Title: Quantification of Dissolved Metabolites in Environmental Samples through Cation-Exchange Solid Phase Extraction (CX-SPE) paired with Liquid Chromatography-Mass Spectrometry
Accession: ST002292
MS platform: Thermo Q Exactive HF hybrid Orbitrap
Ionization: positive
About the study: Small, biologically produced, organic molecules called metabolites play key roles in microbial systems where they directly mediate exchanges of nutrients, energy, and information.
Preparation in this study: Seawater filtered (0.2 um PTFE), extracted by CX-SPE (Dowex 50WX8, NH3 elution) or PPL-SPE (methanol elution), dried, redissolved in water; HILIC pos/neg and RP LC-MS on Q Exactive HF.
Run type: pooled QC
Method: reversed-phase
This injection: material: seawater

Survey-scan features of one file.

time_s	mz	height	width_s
54	150.055	1.6e5	1
54	184.046	1.5e5	2
54	495.995	1.5e5	1
54	227.040	1.5e5	1
54	127.087	1.3e5	2
54	99.068	1.1e5	1
54	126.092	1.1e5	11
54	229.029	4.5e5	2
54	186.034	4.3e5	5
54	270.055	4.2e5	2
54	288.066	3.6e5	2
54	176.055	3.3e5	2
54	142.526	3.3e5	2
54	333.076	3.2e5	1
54	158.081	2.7e5	2
54	275.993	2.3e5	2
54	284.044	2.3e5	2
54	299.009	2.1e5	1
54	198.051	1.9e5	2
54	284.186	1.9e5	2
54	215.996	1.9e5	2
54	126.055	1.9e5	2
54	132.537	1.8e5	2
54	135.023	1.7e5	3
54	222.494	1.7e5	3
54	91.510	1.6e5	2
54	168.066	1.6e5	2
54	223.097	1.5e5	41
54	156.102	1.4e5	2
54	214.988	1.3e5	4
54	144.066	1.3e5	3
54	188.030	1.2e5	3
54	158.045	1.1e5	2
54	354.068	1.1e5	3
54	170.081	1.1e5	2
54	123.531	1.0e5	2
54	186.543	9.7e4	1
54	199.108	9.2e4	2
54	233.112	8.4e4	8
54	238.107	8.0e4	2
54	142.123	7.4e4	3
54	213.278	7.1e4	16
55	249.055	4.1e5	1
55	121.040	3.7e5	2
55	239.011	2.9e5	2
55	181.108	2.7e5	1
55	138.091	2.5e5	2
55	258.109	2.4e5	2
55	387.044	2.3e5	1
55	285.070	2.3e5	2
55	231.045	2.3e5	1
55	369.034	2.0e5	1
55	101.108	1.9e5	2
55	172.097	1.6e5	2
55	141.028	1.5e5	1
55	316.101	1.4e5	1
55	360.006	1.4e5	1
55	196.097	1.4e5	2
55	208.097	1.2e5	3
55	161.012	1.2e5	3
55	219.044	1.1e5	2
55	158.039	1.1e5	2
55	176.092	1.0e5	1
55	261.144	9.8e4	3
55	186.076	9.2e4	2
55	200.128	9.0e4	3
55	256.014	8.9e4	3
55	181.029	8.8e4	3
55	213.124	8.7e4	3
55	187.108	8.4e4	1
55	194.081	6.9e4	2
55	207.018	6.6e4	2
55	267.059	3.1e5	2
55	385.038	3.1e5	2
55	265.054	3.0e5	2
55	113.031	2.7e5	2
55	261.028	2.3e5	2
55	112.051	2.3e5	2
55	482.001	2.0e5	1
55	124.539	2.0e5	2
55	184.028	2.0e5	2
55	142.086	1.9e5	3
55	464.048	1.8e5	1
55	105.049	1.8e5	2
55	189.007	1.8e5	2
55	175.018	1.7e5	2
55	691.103	1.7e5	1
55	263.034	1.5e5	2
55	110.526	1.4e5	2
55	190.107	1.4e5	4
55	140.071	1.3e5	2
55	165.034	1.3e5	1
55	281.045	1.3e5	2
55	165.066	1.2e5	2
55	229.119	1.2e5	3
55	170.118	1.0e5	8
55	222.984	1.0e5	2
55	143.002	8.2e4	1
55	210.113	8.2e4	8
55	185.092	7.4e4	2
55	137.059	4.4e5	2
55	403.043	4.0e5	2
55	122.033	4.0e5	2
55	279.033	3.9e5	2
55	118.045	3.2e5	1
55	399.017	2.8e5	2
55	128.030	2.5e5	2
55	101.024	2.5e5	2
55	313.007	2.3e5	2
55	104.043	2.3e5	2
55	283.058	2.1e5	2
55	299.001	2.0e5	2
55	218.005	1.7e5	2
55	127.527	1.7e5	2
55	119.531	1.6e5	2
55	128.107	1.5e5	23
55	99.018	1.5e5	1
55	119.036	1.5e5	1
55	236.149	1.4e5	2
55	275.008	1.4e5	2
55	349.145	1.4e5	2
55	112.040	1.2e5	3
55	125.060	1.2e5	2
55	179.013	1.1e5	2
55	317.012	1.1e5	2
55	259.032	1.1e5	2
55	112.076	1.0e5	5
55	245.981	9.8e4	2
55	183.038	9.2e4	2
55	368.023	8.7e4	1
55	123.081	8.4e4	9
55	117.518	7.8e4	2
55	150.091	6.8e4	7
55	363.044	3.8e5	2
55	140.034	3.5e5	2
55	211.033	3.1e5	2
55	207.008	3.1e5	2
55	174.991	2.8e5	2
55	179.017	2.7e5	3
55	131.039	2.7e5	2
55	220.043	2.2e5	3
55	97.077	2.2e5	3
55	133.541	2.1e5	2
55	340.028	1.9e5	2
55	252.060	1.8e5	2
55	129.026	1.6e5	2
55	98.024	1.5e5	1
55	234.049	1.4e5	3
55	197.027	1.3e5	2
55	131.529	1.3e5	2
55	218.047	1.2e5	1
55	185.034	1.1e5	2
55	326.996	1.0e5	1
55	354.033	9.8e4	36
55	156.981	9.5e4	2
55	108.513	9.3e4	2
55	210.027	8.6e4	2
55	188.998	8.6e4	2
55	207.012	8.5e4	2
55	154.086	8.2e4	8
55	248.038	7.7e4	2
55	140.534	7.1e4	2
56	243.059	1.8e5	3
56	133.086	1.6e5	1
56	239.034	1.6e5	3
56	216.018	1.4e5	2
56	230.024	1.4e5	2
56	193.002	1.1e5	2
56	142.547	1.0e5	2
56	220.155	9.2e4	1
56	187.058	9.1e4	1
56	213.980	8.9e4	1
56	161.006	7.1e4	4
56	99.045	4.0e5	2
56	107.050	3.5e5	3
56	235.049	3.0e5	2
56	97.040	2.5e5	2
56	172.058	2.1e5	2
56	118.123	1.9e5	2
56	245.077	1.5e5	2
56	183.042	1.1e5	1
56	150.076	1.1e5	1
56	99.014	9.5e4	3
56	172.061	8.1e4	2
56	183.988	7.7e4	6
56	154.050	7.5e4	4
56	244.013	6.9e4	3
56	212.053	6.3e4	1
56	148.060	6.2e4	3
56	145.097	3.1e5	2
56	128.071	2.5e5	2
56	111.044	1.4e5	4
56	110.522	1.0e5	3
56	237.032	7.5e4	6
56	245.096	6.8e4	175
56	160.007	5.6e4	9
57	244.064	1.1e5	1
57	159.055	8.0e4	13
57	190.155	7.2e4	1
57	167.080	6.3e4	2
57	184.097	5.7e4	3
57	331.107	5.7e4	2
57	142.123	5.5e4	11
57	111.056	3.3e5	2
57	138.055	2.2e5	3
57	156.041	6.4e4	21
57	225.033	2.9e5	2
57	160.987	2.4e5	7
57	138.091	2.1e5	2
57	141.091	1.3e5	5
57	163.050	1.1e5	2
57	152.997	7.8e4	12
57	179.064	7.0e4	26
57	202.014	5.8e4	7
57	99.081	5.4e4	8
58	225.534	2.5e5	2
58	208.133	2.5e5	4
58	231.971	2.4e5	12
58	214.026	1.4e5	2
58	99.014	1.1e5	2
58	159.113	8.5e4	4
58	266.175	7.7e4	3
58	151.937	6.6e4	117
58	137.971	5.8e4	5
58	168.010	4.6e4	4
58	128.019	4.2e5	141
58	207.985	2.1e5	27
58	162.007	1.9e5	121
58	268.155	1.5e5	3
58	284.081	1.3e5	2
58	237.001	9.2e4	14
58	153.949	8.1e4	13
58	260.002	8.0e4	13
58	172.977	7.9e4	111
58	184.555	6.2e4	1
58	195.994	5.9e4	2
58	337.082	5.5e4	2
58	664.117	5.4e4	7
58	100.040	3.9e5	2
58	147.055	3.7e5	2
58	165.046	1.8e5	19
58	298.042	1.3e5	7
58	194.066	1.3e5	2
58	91.028	1.2e5	18
58	214.918	7.7e4	7
58	188.128	7.3e4	5
58	197.023	6.8e4	1
58	133.968	6.5e4	7
58	250.939	5.9e4	5
58	209.103	5.8e4	1
58	225.996	5.1e4	4
58	234.947	4.8e4	2
58	157.086	4.5e4	4
58	178.998	4.5e4	3
59	184.003	3.7e5	9
59	177.055	2.2e5	55
59	167.549	2.2e5	18
59	169.097	1.9e5	2
59	198.001	1.8e5	41
59	316.053	1.4e5	28
59	295.014	1.1e5	3
59	172.019	9.6e4	10
59	156.966	9.0e4	102
59	118.050	7.1e4	2
59	169.009	5.5e4	4
59	286.942	5.4e4	3
59	209.154	5.3e4	29
59	104.009	4.9e4	5
59	267.019	4.7e4	2
59	267.145	2.8e5	3
59	129.979	2.1e5	163
59	119.049	1.6e5	2
59	110.522	1.6e5	6
59	147.044	1.6e5	2
59	282.170	1.3e5	3
59	266.034	7.4e4	2
59	225.030	7.2e4	11
59	153.066	6.4e4	3
59	171.959	6.0e4	26
59	279.031	5.7e4	6
59	121.065	5.2e4	3
59	158.981	4.4e4	2
59	156.138	4.2e5	2
59	180.102	1.8e5	3
59	100.025	1.4e5	176
59	208.955	8.8e4	5
59	203.139	7.4e4	4
59	177.017	6.9e4	17
59	240.123	5.7e4	2
59	175.535	4.7e4	3
59	245.916	4.6e4	3
59	141.102	4.6e4	3
59	174.149	4.5e4	1
60	185.165	4.5e5	2
60	116.002	4.3e5	311
60	122.060	2.6e5	38
60	232.928	1.6e5	6
60	195.959	1.2e5	9
60	147.990	8.5e4	27
60	131.011	8.5e4	17
60	124.041	7.5e4	8
60	236.985	7.0e4	8
60	259.966	6.8e4	13
60	255.944	3.1e5	8
60	124.076	1.5e5	6
60	156.066	1.2e5	2
60	183.989	9.8e4	6
60	273.955	9.2e4	18
60	174.124	8.8e4	3
60	237.087	7.3e4	4
60	146.961	6.3e4	65
60	141.984	5.9e4	7
60	263.926	5.6e4	4
60	214.253	5.1e4	6
60	186.956	4.5e5	172
60	332.562	1.3e5	11
60	110.009	1.3e5	18
60	151.950	9.5e4	26
60	177.552	7.4e4	14
60	204.967	6.4e4	75
60	174.055	5.8e4	2
60	249.937	5.4e4	5
61	218.975	2.4e5	20
61	122.547	2.3e5	14
61	207.105	1.7e5	2
61	233.967	1.5e5	6
61	169.032	1.1e5	2
61	271.917	1.1e5	26
61	171.055	1.1e5	3
61	101.071	8.7e4	3
61	247.944	8.3e4	25
61	112.967	6.4e4	20
61	208.575	6.3e4	8
61	340.072	6.1e4	5
61	219.136	6.0e4	2
61	102.533	5.6e4	4
61	186.019	5.3e4	2
61	133.975	5.0e4	5
61	148.977	3.0e5	102
61	125.071	1.6e5	8
61	296.971	1.3e5	5
61	104.031	1.2e5	13
61	262.050	6.2e4	6
61	280.141	5.0e4	1
61	157.097	4.5e4	3
61	288.919	4.5e4	4
61	149.023	4.3e5	7
61	93.045	1.3e5	2
61	114.967	9.1e4	176
61	361.997	8.5e4	3
62	209.043	3.2e5	3
62	183.048	8.4e4	2
62	327.023	5.5e4	2
62	159.965	4.9e4	3
62	163.075	4.7e4	6
62	213.078	4.5e4	5
62	369.007	2.9e5	3
62	334.978	2.7e5	3
62	101.060	2.0e5	5
62	342.945	1.0e5	3
62	452.959	1.0e5	3
62	210.149	9.8e4	2
62	170.097	8.1e4	25
62	387.959	7.0e4	3
62	250.144	5.7e4	2
62	97.077	5.6e4	2
62	332.002	4.4e5	3
62	500.995	4.0e5	2
62	299.985	3.9e5	3
62	317.996	3.2e5	3
62	355.018	2.4e5	3
62	327.980	1.8e5	3
62	307.024	1.7e5	3
62	380.000	1.5e5	3
62	281.974	1.5e5	3
62	355.976	1.2e5	2
62	345.991	1.1e5	3
62	348.050	1.1e5	3
62	396.969	1.0e5	3
62	306.003	9.8e4	3
62	325.034	9.6e4	3
62	336.974	8.7e4	3
62	469.980	8.6e4	2
62	411.933	7.6e4	3
62	146.980	7.6e4	11
62	495.057	7.4e4	3
62	376.005	6.8e4	3
62	383.971	6.7e4	3
62	349.962	6.1e4	2
62	285.996	5.9e4	2
62	326.994	5.7e4	2
62	171.102	5.2e4	31
62	184.133	5.2e4	17
62	505.951	5.1e4	1
62	250.108	4.8e4	2
62	141.047	3.2e5	2
62	113.031	2.6e5	3
62	124.539	2.4e5	3
62	329.018	2.0e5	3
62	141.034	1.1e5	4
